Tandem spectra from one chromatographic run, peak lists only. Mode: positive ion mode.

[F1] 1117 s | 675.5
265.2: 5
319.3: 2
331.3: 3
405.3: 5
449.4: 13
461.4: 10
515.5: 6
531.4: 3
603.5: 4
621.6: 11
639.5: 37
657.5: 100

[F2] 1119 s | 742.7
349.3: 2
407.4: 2
449.4: 16
461.4: 6
621.6: 3
639.6: 11
657.6: 76
675.5: 100
689.6: 4
707.3: 3

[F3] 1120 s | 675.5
265.2: 5
405.3: 4
431.4: 2
447.4: 2
449.4: 11
461.4: 7
497.4: 2
513.5: 3
515.5: 6
621.6: 14
639.6: 26
657.5: 100

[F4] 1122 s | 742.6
449.4: 16
461.4: 5
621.5: 3
639.5: 12
657.5: 74
675.5: 100
689.5: 3
707.4: 3

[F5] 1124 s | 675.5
265.2: 4
349.2: 3
387.3: 3
405.3: 4
449.4: 11
461.4: 8
497.5: 2
515.5: 6
603.6: 2
621.6: 11
639.6: 25
657.5: 100

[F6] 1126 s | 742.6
449.4: 13
461.4: 5
621.6: 3
639.5: 11
657.5: 71
675.5: 100
689.4: 3
707.5: 2

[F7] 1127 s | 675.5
265.2: 5
331.2: 3
405.3: 5
449.3: 14
461.5: 7
515.5: 10
603.6: 4
621.5: 12
639.5: 29
657.5: 100

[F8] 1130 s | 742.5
449.4: 12
461.5: 3
621.6: 2
639.5: 11
657.6: 67
675.6: 100
689.5: 4
707.5: 3

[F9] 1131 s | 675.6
265.2: 4
331.3: 3
387.3: 2
405.3: 4
449.4: 12
461.5: 11
513.5: 3
515.5: 9
603.5: 3
621.5: 13
639.6: 32
657.6: 100

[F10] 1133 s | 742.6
407.3: 2
449.4: 12
461.4: 4
621.6: 2
639.6: 9
657.5: 65
675.5: 100
689.5: 4
707.5: 2

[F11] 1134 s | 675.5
265.2: 6
405.4: 5
449.5: 13
461.4: 6
479.5: 2
515.5: 6
603.5: 4
621.6: 12
639.5: 30
657.5: 100

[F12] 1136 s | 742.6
407.4: 2
449.4: 11
461.4: 3
639.5: 10
657.5: 64
675.5: 100
689.4: 4
707.4: 2

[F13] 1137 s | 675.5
265.2: 5
331.3: 2
349.2: 2
405.3: 6
449.3: 10
461.5: 5
513.3: 2
515.5: 7
603.6: 2
621.6: 12
639.5: 32
657.5: 100

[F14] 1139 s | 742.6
449.3: 11
461.4: 3
621.7: 2
639.6: 10
657.5: 61
675.5: 100
689.5: 3
707.3: 3

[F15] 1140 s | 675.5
265.2: 5
331.3: 2
349.3: 3
405.4: 4
431.4: 2
449.3: 11
461.4: 7
487.4: 2
497.4: 2
515.5: 8
603.6: 5
621.5: 12
639.5: 31
657.5: 100

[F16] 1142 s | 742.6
407.3: 2
449.3: 11
461.4: 3
639.6: 11
657.6: 70
675.5: 100
689.5: 4
707.5: 2

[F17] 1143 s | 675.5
265.2: 6
349.4: 3
405.4: 3
431.2: 2
449.4: 10
461.4: 9
497.5: 3
513.4: 4
515.5: 7
603.7: 3
621.6: 13
639.6: 33
657.6: 100

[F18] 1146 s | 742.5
449.3: 15
461.4: 7
621.6: 3
639.5: 13
657.6: 80
675.5: 100
689.5: 4
707.5: 2

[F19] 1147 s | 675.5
265.2: 5
405.4: 5
449.3: 8
461.4: 10
479.7: 2
513.4: 3
515.4: 5
603.4: 2
621.6: 11
639.6: 34
657.5: 100

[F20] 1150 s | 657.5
199.1: 4
201.3: 5
245.3: 3
249.0: 3
251.3: 5
259.2: 4
275.2: 4
329.2: 3
331.4: 5
361.5: 4
389.4: 4
425.5: 4
429.5: 12
433.4: 4
441.4: 3
443.4: 10
449.4: 11
451.5: 5
469.5: 11
487.4: 3
513.6: 7
531.3: 7
565.5: 3
585.6: 5
595.6: 11
612.8: 5
621.7: 13
639.6: 100

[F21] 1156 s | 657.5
207.1: 3
229.2: 3
245.0: 3
273.2: 2
293.2: 3
307.4: 2
331.3: 3
335.3: 2
425.4: 6
429.5: 5
431.3: 4
433.5: 4
443.5: 18
445.5: 4
449.4: 14
451.6: 3
455.6: 3
469.4: 4
487.3: 3
513.5: 5
515.5: 3
565.6: 2
577.6: 3
595.4: 4
603.6: 4
613.7: 3
621.6: 21
639.6: 100

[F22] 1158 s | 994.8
331.3: 6
389.4: 4
413.4: 4
425.4: 7
429.4: 5
431.4: 6
443.5: 4
449.4: 49
481.3: 3
487.6: 3
497.4: 4
513.3: 4
515.4: 10
531.4: 5
533.3: 4
577.6: 3
595.7: 4
603.6: 6
621.6: 43
639.5: 84
657.5: 100
671.6: 5
713.6: 55
731.7: 3
891.7: 4
909.8: 75
927.7: 90
945.8: 10

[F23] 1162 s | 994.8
331.3: 5
389.4: 2
405.4: 3
413.4: 2
425.4: 4
429.4: 5
431.4: 8
443.4: 6
449.3: 48
451.3: 4
497.5: 3
513.5: 3
515.4: 10
531.3: 7
533.3: 3
577.6: 2
595.5: 6
601.3: 3
603.7: 4
621.6: 41
639.6: 78
657.5: 100
671.6: 4
713.6: 46
891.8: 3
909.7: 61
927.7: 87
945.7: 10

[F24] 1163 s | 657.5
205.2: 2
257.2: 3
273.3: 6
291.3: 3
309.2: 2
313.3: 4
347.4: 2
387.2: 3
389.2: 8
393.3: 5
401.6: 3
425.4: 5
429.4: 5
443.5: 5
449.4: 5
469.6: 8
513.4: 6
515.5: 5
531.4: 4
541.5: 3
547.5: 3
565.5: 3
577.5: 3
595.6: 3
603.6: 9
613.6: 10
621.6: 15
639.5: 100

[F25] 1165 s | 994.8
331.3: 5
387.3: 3
389.3: 3
413.5: 4
425.5: 4
429.4: 6
431.4: 6
443.3: 7
449.3: 46
497.5: 4
513.4: 3
515.4: 9
531.4: 6
533.5: 3
577.5: 3
595.7: 4
603.6: 7
621.6: 40
639.5: 87
653.6: 3
657.6: 100
689.4: 3
713.6: 45
731.8: 3
891.6: 3
909.7: 65
927.7: 88
945.8: 11

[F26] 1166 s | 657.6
221.1: 2
243.2: 2
247.2: 3
259.2: 3
291.2: 4
345.5: 2
373.4: 2
389.3: 2
393.5: 2
411.5: 2
425.3: 9
429.3: 6
437.5: 2
443.6: 6
449.4: 11
455.6: 4
469.5: 5
475.6: 2
487.5: 3
513.5: 3
529.6: 3
531.5: 5
547.7: 2
595.6: 5
603.6: 4
613.6: 4
621.6: 13
639.6: 100

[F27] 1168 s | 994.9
331.2: 5
387.3: 4
389.4: 5
413.5: 3
425.5: 4
429.4: 7
431.4: 7
443.5: 8
449.4: 48
451.4: 3
469.4: 3
497.4: 4
513.4: 5
515.5: 12
531.3: 7
533.5: 3
577.6: 5
595.6: 6
603.5: 5
621.6: 43
639.5: 86
657.6: 100
671.7: 5
713.6: 50
731.6: 3
909.8: 67
927.6: 90
945.8: 10

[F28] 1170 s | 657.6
273.1: 3
309.4: 3
317.4: 4
325.2: 3
329.2: 3
365.5: 3
385.3: 3
389.4: 5
393.6: 3
413.4: 5
425.4: 4
427.3: 3
429.3: 3
437.3: 4
443.4: 11
449.5: 16
451.4: 4
453.5: 6
467.7: 3
477.6: 3
513.4: 6
515.5: 6
531.3: 5
543.7: 3
583.3: 6
613.7: 10
621.6: 22
639.5: 100

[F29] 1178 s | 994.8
331.2: 4
387.3: 3
413.4: 4
429.5: 5
431.5: 6
443.4: 6
449.3: 45
451.5: 3
497.4: 4
513.4: 4
515.4: 7
531.4: 6
533.4: 3
577.5: 3
595.6: 5
601.3: 3
603.6: 5
621.6: 37
639.5: 82
657.5: 100
671.6: 4
713.6: 40
731.7: 3
891.8: 3
909.7: 66
927.2: 4
927.8: 79
945.7: 12

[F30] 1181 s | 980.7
331.4: 5
389.2: 4
413.4: 3
425.5: 3
429.3: 6
431.4: 7
443.5: 7
449.3: 53
469.3: 3
495.3: 3
513.5: 3
515.4: 9
531.4: 5
533.4: 3
577.5: 5
587.4: 6
595.6: 6
603.5: 8
621.5: 41
639.5: 85
657.6: 100
671.6: 4
699.6: 52
717.7: 4
877.8: 4
895.7: 74
913.7: 96
931.8: 8

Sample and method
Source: Celastrus orbiculatus
Mass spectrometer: Thermo LTQ
Title: 20200424 Celastrace orbiculatus CBNU
